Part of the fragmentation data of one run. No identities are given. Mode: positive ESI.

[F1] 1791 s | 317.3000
57.0512 24
75.0806 243
93.0936 949
111.0769 43
121.1192 26
135.1363 117
149.8767 28
151.1415 98
163.1906 142
177.1749 144
191.2260 286
191.9388 28
203.1955 43
217.1502 29
229.2585 21
233.1943 126
245.2741 23
299.3433 999
300.3413 34

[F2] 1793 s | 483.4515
140.1655 31
213.2550 35
227.2595 59
255.2590 190
297.3346 63
342.7885 37
405.7610 35
419.7845 50
422.6862 50
427.3017 797
428.1712 111
448.6639 41
451.5083 86
453.6653 39
464.7613 256
465.5534 999

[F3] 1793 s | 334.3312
121.1587 179
124.0738 121
128.1439 157
179.1870 177
205.2401 193
210.2297 209
211.2680 113
233.2971 129
234.1026 99
235.2641 161
247.9981 200
251.0352 199
275.9263 117
278.2770 495
299.3716 999
318.2739 200

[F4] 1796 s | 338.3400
109.1178 69
128.1418 57
142.0493 55
156.1930 32
179.1465 33
233.0253 46
240.2795 384
246.2940 35
254.9964 31
268.3235 249
268.9635 43
280.3175 28
293.2852 36
320.3747 999

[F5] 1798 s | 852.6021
199.2032 642
227.2214 999
227.9344 42
459.4829 38
487.4531 43
503.5333 22
531.4747 31
834.8989 79
835.8129 320

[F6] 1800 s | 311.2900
109.1314 557
110.0405 120
199.2364 436
276.1175 124
294.0345 999

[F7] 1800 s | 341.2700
81.1147 128
111.1154 148
125.1397 118
163.1828 210
165.2092 114
170.1328 121
187.1779 181
191.2425 186
215.2668 364
225.1814 166
229.2690 220
243.2791 261
257.3228 783
271.3008 190
280.2418 294
282.3008 431
285.2874 999
296.2678 284
306.1493 125
310.3218 144

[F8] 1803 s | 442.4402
185.1847 35
189.2253 33
217.2554 27
222.2224 25
256.2831 23
269.2332 23
312.3296 29
316.3101 38
330.3744 23
339.3704 28
353.3930 27
355.3557 29
357.2523 58
358.3145 75
365.4305 34
368.4518 69
379.4680 90
383.4097 26
384.4442 261
385.4172 76
386.3773 365
397.4791 146
400.4671 33
406.4493 55
407.4564 72
424.4785 999
425.3752 470
426.4368 258

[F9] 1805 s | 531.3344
309.1613 178
345.1261 24
377.3032 35
401.1885 29
418.2925 116
419.1985 72
419.2961 34
441.2554 98
443.2345 50
446.3606 72
457.2471 24
475.2611 999

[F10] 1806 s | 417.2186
305.2233 45
319.2537 59
361.2364 999
361.8680 57
363.2673 128
375.2948 97
398.4654 31
399.4457 104

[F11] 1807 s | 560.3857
325.3676 42
421.1827 85
447.7826 60
471.7350 51
472.7376 64
473.5096 872
474.5272 54
475.5574 55
478.7594 51
497.5384 194
498.4831 52
499.7769 122
501.6762 129
502.6748 144
503.6587 229
504.5467 170
513.6636 72
514.6785 61
515.5867 170
516.5736 110
523.6935 43
524.6362 65
525.6287 123
528.6309 50
541.6613 531
542.6378 999
543.5563 466
551.8270 42

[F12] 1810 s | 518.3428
361.1572 146
417.2194 999
473.2826 617

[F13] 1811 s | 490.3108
377.3510 63
378.4009 63
416.4365 60
427.4500 132
433.6608 51
434.4209 130
445.5067 29
455.4330 58
471.7990 141
472.4856 999
473.4705 157

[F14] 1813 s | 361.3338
101.0599 66
119.0703 33
137.0810 22
191.1068 30
192.1100 25
251.0470 260
263.0470 898
305.0939 999
307.1095 85
319.1097 60
342.2790 25

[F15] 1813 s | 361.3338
101.1106 97
103.1413 35
115.1348 29
119.1555 155
137.1490 344
263.2046 98
305.2835 999
306.2125 54
307.2987 122
319.2672 113

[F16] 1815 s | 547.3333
293.3426 46
417.2333 52
427.4090 35
435.6596 38
446.4432 33
462.4346 48
463.4939 38
473.3748 317
474.4372 215
475.4274 47
484.5709 61
486.6800 40
487.5649 294
488.4897 99
489.5090 190
490.5240 108
491.4608 230
501.4596 58
502.5161 70
503.7206 33
511.5612 95
512.5827 43
515.6066 63
528.5822 336
529.5680 999
530.4592 292
531.4584 33
538.3321 47

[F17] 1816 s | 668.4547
195.0637 113
196.1422 999
610.6012 49
650.6179 33

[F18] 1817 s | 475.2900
139.8835 28
145.0849 26
181.0587 25
182.1266 28
185.9566 26
197.7998 29
219.0291 30
260.1305 24
267.1761 22
306.1001 35
306.6678 24
334.2797 26
361.1523 46
362.1602 272
363.1625 486
363.2500 56
417.3729 59
418.2227 329
419.2255 999
475.2875 144

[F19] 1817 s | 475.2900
417.3954 143
418.3668 851
419.3594 999
457.5018 24
458.4505 45

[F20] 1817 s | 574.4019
314.3784 96
453.7178 100
461.5304 295
473.4825 758
474.4926 932
475.4887 628
483.5878 73
485.7126 113
489.5766 128
499.6998 81
500.7277 98
511.6656 185
513.5850 109
514.4732 164
515.6845 542
517.6176 296
518.8168 288
527.5908 97
528.5599 143
529.7632 280
531.5579 80
537.8655 77
538.6833 87
539.6754 160
542.6451 76
555.6597 628
556.7022 999
557.5708 337

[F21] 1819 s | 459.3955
123.1238 22
135.1597 22
175.1485 26
217.2701 37
255.2992 27
273.2889 68
275.2828 28
291.2863 292
293.2863 22
319.2944 49
329.3286 48
331.3701 47
332.3181 99
333.3185 150
337.4170 90
347.2711 30
386.4398 66
389.4037 21
399.3985 83
402.4093 53
403.3206 877
414.4490 65
415.4829 42
424.4483 46
429.4913 34
441.4932 999
442.4453 369
450.8801 22

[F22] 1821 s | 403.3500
132.0994 33
132.1537 32
149.0595 57
155.0777 31
181.2204 27
217.1199 36
220.0651 42
222.2052 36
223.8106 34
319.7560 29
348.7350 30
367.3299 73
385.3377 999
385.3895 29
399.7444 32
403.3512 736

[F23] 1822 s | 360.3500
97.0652 33
106.9197 28
115.0757 95
123.1177 25
182.9241 25
191.1068 259
192.1105 167
232.1692 23
251.0461 69
263.0473 402
305.0940 999
307.1104 93
319.1100 97
342.2798 76

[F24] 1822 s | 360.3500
191.1583 89
192.1663 28
263.2147 83
305.2621 999
307.3369 126
319.2037 111
342.4186 90
343.3992 30

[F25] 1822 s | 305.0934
123.1416 43
135.1566 44
149.1759 39
161.1409 21
163.0268 29
177.1871 51
235.1910 39
249.1968 33
251.1617 502
263.1753 999
264.1506 41

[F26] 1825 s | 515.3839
109.1012 831
123.0802 948
123.1171 611
135.0807 628
140.0710 783
149.0588 724
163.1104 534
197.0818 326
330.8416 415
353.7743 326
391.4539 365
403.2004 584
459.2682 999
473.3193 530
478.1074 345
497.4037 562

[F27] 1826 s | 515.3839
140.1334 71
273.2769 44
309.1558 47
317.3322 49
329.4058 45
343.3819 50
375.3395 56
393.4685 209
399.4232 83
413.7234 45
415.4449 57
419.5165 52
430.0248 47
431.6570 61
439.7475 43
441.4904 143
455.5308 132
459.3757 999
470.5078 57
472.6899 59
473.5463 278
479.5084 149
480.4907 138
485.5780 43
486.5949 50
496.8411 317
498.5901 493

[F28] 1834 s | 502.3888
233.2881 39
250.0302 37
292.2969 274
295.2779 76
296.2939 48
331.2554 191
389.3606 40
400.4932 31
415.4707 48
417.4318 42
432.4504 36
439.4829 107
441.4318 47
442.4716 63
443.4209 69
444.4571 78
445.4218 349
446.4107 317
456.5298 104
457.4987 999
458.5029 40
466.5603 56
467.4753 75
483.5878 389
484.5790 578
485.4932 510
486.4437 31
493.8810 42

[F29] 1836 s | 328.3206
97.1014 121
111.1171 66
156.1748 61
212.2376 56
267.2689 22
282.3160 106
298.3111 217
300.3264 999
310.3110 495
328.3242 592

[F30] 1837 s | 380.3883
109.0343 26
124.1450 30
137.1299 49
156.1953 42
184.2286 39
194.2174 28
198.2392 120
226.2370 190
241.2193 39
242.2537 22
254.2833 320
264.3041 30
270.7351 22
295.3140 41
296.3515 368
297.0385 26
306.3788 29
321.3964 152
324.3677 589
337.3801 37
339.1568 63
352.4207 183
362.4159 999
363.3492 134

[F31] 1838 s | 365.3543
97.1300 52
111.1392 59
123.1662 107
137.1730 50
151.1530 55
165.2102 61
179.2330 25
193.2180 26
211.2444 21
221.2292 30
277.3395 70
281.3272 28
297.2712 50
334.0396 596
347.4251 999

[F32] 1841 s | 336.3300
133.1497 145
137.1791 75
138.1700 324
168.1705 88
178.2323 516
192.2127 999
192.9035 78
206.2468 862
221.1337 96
248.3099 722
301.2774 129

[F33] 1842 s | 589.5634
305.7699 47
307.3756 103
469.7002 55
472.5335 42
473.7680 112
476.7189 63
477.5727 227
487.5857 48
490.5475 42
491.5622 47
502.6050 708
503.5389 59
504.4962 46
513.6217 60
515.8047 72
516.8960 43
526.6340 54
529.5717 228
531.6558 306
533.1011 184
533.9321 169
543.6381 84
544.5756 124
545.6717 71
546.9719 65
553.6576 86
571.6142 999
572.5941 232

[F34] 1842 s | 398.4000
99.0807 22
183.1746 61
354.3734 26
355.3771 324
356.3803 49
380.3892 999
398.3953 301

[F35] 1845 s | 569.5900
287.1823 999
327.3753 95
439.5336 72
447.5318 71
449.8187 84
465.8776 69
481.5710 69
488.6862 131
495.4207 87
505.7801 155
506.7036 394
509.6828 240
511.0412 75
511.6893 348
513.2527 593
514.0148 120
523.6730 77
524.6821 313
525.5600 194
533.6935 74
537.5301 81
541.6491 92
550.8685 201
551.6283 992
552.6312 591
553.5377 85
560.3953 101
561.1971 118

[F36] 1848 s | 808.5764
199.2220 999
199.8958 89
331.3672 21
487.5093 61
503.6042 22
531.5621 25
625.7639 37
706.6147 22
749.7487 195
790.9314 122
791.7698 628

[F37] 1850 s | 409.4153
112.1225 110
123.1507 796
153.1092 102
165.2169 116
183.1937 344
185.1304 143
251.2983 118
283.2608 112
287.3484 132
321.3383 212
323.3987 190
334.7390 190
337.4143 128
351.4363 268
353.4112 999
365.4424 155
367.4053 410
380.4560 130

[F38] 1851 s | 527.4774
171.2117 37
185.1012 157
231.1955 57
243.9976 40
287.3079 40
383.4494 64
401.4314 37
421.0073 36
425.4591 94
441.9046 50
453.4989 62
464.6689 111
467.4581 314
468.4874 67
470.5009 47
471.4214 317
472.1957 59
482.5731 216
483.6809 62
485.5650 42
491.5370 65
492.5355 71
495.6570 103
509.0167 234
509.6531 999
510.5300 335
519.1493 705
520.0413 37

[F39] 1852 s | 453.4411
185.2311 32
191.1782 174
197.2354 22
201.2446 24
233.2099 237
243.2851 27
244.1906 34
267.3350 31
295.2853 38
324.3220 20
327.3015 40
351.3605 54
365.4409 31
369.4202 49
395.3728 84
396.4406 51
397.3878 415
409.4048 34
411.4170 81
417.5042 71
421.5193 120
423.3026 52
435.4917 999
436.4612 283

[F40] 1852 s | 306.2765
109.1086 607
111.1406 640
123.1617 570
135.1036 156
141.0997 119
149.1629 310
151.1924 287
153.1256 410
155.1469 86
178.2060 300
206.1310 142
251.2436 999
261.2549 126
271.3376 229

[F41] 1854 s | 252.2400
113.1461 31
138.1669 274
153.1966 294
180.2240 999
180.9026 46
195.2177 108

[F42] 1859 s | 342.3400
97.1012 29
111.1169 20
118.0863 36
282.3157 292
296.3307 21
298.3117 34
300.3260 840
312.3260 39
324.3260 321
342.3366 999

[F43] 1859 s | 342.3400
270.2878 21
312.3740 35
324.3905 999
325.3017 128

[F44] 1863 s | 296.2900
83.9031 69
99.1126 116
113.1481 72
125.1449 999
142.1265 111
198.2269 814
198.9961 220
207.1892 74
209.2458 66
211.2033 46
212.2355 901
240.2991 845
240.9361 47
254.2971 340
279.3330 493

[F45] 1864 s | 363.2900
95.1024 51
99.1122 147
123.0515 111
125.1098 45
135.1691 37
139.1369 45
149.1285 198
151.1957 81
153.1732 41
163.1584 62
167.2031 73
179.1829 44
191.2209 84
195.1769 55
205.1909 81
209.1645 48
219.2550 88
223.1643 69
241.2987 69
247.1560 351
261.2439 73
265.2212 168
279.3103 72
305.3768 164
307.3280 248
335.3652 51
345.4177 999
346.3363 48

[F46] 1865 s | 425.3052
138.1644 49
185.2174 44
257.2345 26
271.3213 999
272.1809 52
283.3069 150
303.3193 87
313.3760 63
323.3845 77
327.3028 300
327.9357 20
339.3592 84
341.3581 26
351.4243 26
365.4148 45
369.3854 265
407.4962 223
408.4883 88

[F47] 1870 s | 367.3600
97.1333 35
109.1179 61
123.1365 75
125.1668 46
151.1561 101
153.1659 23
163.1590 28
167.0721 26
177.2188 32
179.1822 40
193.2348 38
197.1936 25
213.2526 39
225.2712 30
226.2784 63
297.3710 109
298.2433 28
299.2517 290
307.3178 48
309.3745 34
311.3190 113
325.3846 77
331.4095 193
339.3194 206
348.7863 58
349.4171 999

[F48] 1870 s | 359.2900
116.0703 5
135.0804 11
149.0597 7
189.1275 6
191.1067 243
205.1227 6
341.2856 5
359.2939 999

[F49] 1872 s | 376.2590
123.8686 25
138.1577 35
149.1413 40
209.0583 40
250.3000 58
293.2661 272
302.2932 121
313.3662 35
315.7498 36
317.2905 48
318.3901 46
319.3817 47
320.3530 65
330.2472 40
331.3689 63
341.3667 42
358.4090 999
359.3409 176

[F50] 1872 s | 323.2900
95.0857 90
97.1013 65
109.1013 106
111.1169 47
123.1168 82
137.1324 54
305.2840 89
323.2941 999

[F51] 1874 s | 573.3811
202.2416 51
203.2170 83
307.3492 56
317.2298 98
373.4218 56
410.3540 90
419.4944 141
431.5013 55
457.5112 64
461.4590 999
475.4917 72
488.5049 66
499.4333 136
510.8128 81
513.4933 132
514.5745 81
516.5502 184
517.4893 320
527.5956 159
528.6461 115
529.4918 58
537.7176 55
538.4108 66
541.5545 51
554.6453 310
555.6038 871
556.5895 208
564.0941 70

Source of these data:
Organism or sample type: Homo sapiens
Mass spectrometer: LTQ Orbitrap Velos
Study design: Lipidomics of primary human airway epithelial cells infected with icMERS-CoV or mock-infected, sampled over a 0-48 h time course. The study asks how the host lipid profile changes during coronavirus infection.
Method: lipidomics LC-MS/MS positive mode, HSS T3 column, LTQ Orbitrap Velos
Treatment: mock infection
Time: 24 h
Material: primary human airway epithelial cells
Project: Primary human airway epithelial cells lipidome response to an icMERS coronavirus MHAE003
